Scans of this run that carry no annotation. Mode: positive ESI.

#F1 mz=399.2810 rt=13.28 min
230.1649, 100.0
273.1108, 16.1
273.1483, 17.4
278.1032, 21.9
353.0919, 13.6
353.1645, 18.1
381.2074, 15.5
382.2065, 14.8
382.2328, 58.7
399.2804, 21.3

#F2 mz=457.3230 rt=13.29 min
104.9935, 13.4
123.0479, 15.7
149.1401, 11.6
171.0083, 10.5
275.1107, 12.2
295.1655, 10.5
429.1969, 10.5
449.3635, 14.6
457.3165, 100.0

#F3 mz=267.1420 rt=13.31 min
67.0558, 9.6
80.9727, 10.1
86.8975, 8.5
98.9851, 100.0
143.0827, 4.8
158.1024, 4.8
172.1264, 11.0
176.1045, 5.5
185.1632, 7.6
200.1521, 10.3

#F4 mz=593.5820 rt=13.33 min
309.3098, 8.7
309.3218, 25.7
309.3369, 19.1
310.2301, 7.5
310.3093, 100.0
310.3306, 14.4
311.3174, 7.9
311.3313, 15.5
327.3351, 61.5
327.3503, 41.5

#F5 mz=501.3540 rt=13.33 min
135.0846, 43.0
264.9060, 14.5
292.1960, 13.1
295.1739, 100.0
303.0687, 15.4
341.0331, 14.0
379.7960, 19.0
433.1967, 13.1
460.2690, 13.1
461.3315, 11.3

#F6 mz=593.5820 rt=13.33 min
281.0653, 6.7
309.3240, 35.8
310.3100, 67.5
310.3225, 54.6
310.3321, 32.1
311.3120, 22.2
327.3358, 100.0
327.3529, 26.9
328.3332, 8.9
328.3513, 11.3

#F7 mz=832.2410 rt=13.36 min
221.0808, 9.0
221.0936, 8.6
281.0544, 19.3
282.0580, 6.4
355.0717, 100.0
356.0695, 17.1
356.0845, 7.6
429.0931, 10.8
615.6613, 6.5
832.2352, 18.6

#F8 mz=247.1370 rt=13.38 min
91.0572, 5.5
107.0629, 15.1
118.9593, 5.7
124.0869, 100.0
132.0839, 6.7
141.0104, 8.5
142.0128, 4.8
148.0550, 6.2
173.0663, 7.1
207.0309, 6.9

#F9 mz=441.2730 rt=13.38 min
109.0765, 55.8
170.9937, 58.1
225.0186, 74.4
243.0696, 48.8
262.1209, 100.0
274.0626, 53.5
315.1624, 72.1
316.1660, 48.8
345.1770, 88.4
406.2535, 55.8

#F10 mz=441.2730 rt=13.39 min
143.0767, 34.1
172.0106, 21.2
315.1452, 42.4
315.1617, 100.0
316.1610, 24.7
342.0070, 23.5
400.9867, 24.7

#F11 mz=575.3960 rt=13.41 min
105.0061, 14.7
293.1142, 12.6
309.3257, 17.5
403.1850, 21.0
422.7654, 16.8
557.4187, 39.2
564.5203, 14.7
575.3951, 100.0

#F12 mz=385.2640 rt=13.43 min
69.0486, 73.6
89.0796, 55.9
93.0684, 55.9
148.9792, 82.4
261.1756, 58.8
263.1693, 55.9
295.1520, 100.0
355.7503, 58.8
358.2161, 67.7
366.0909, 58.8

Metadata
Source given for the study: cover crops
Preparation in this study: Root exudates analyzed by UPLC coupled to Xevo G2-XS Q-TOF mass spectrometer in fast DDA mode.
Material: root exudate
Study: CoverCrop RootExudates LCMS/MS DDA
Accession: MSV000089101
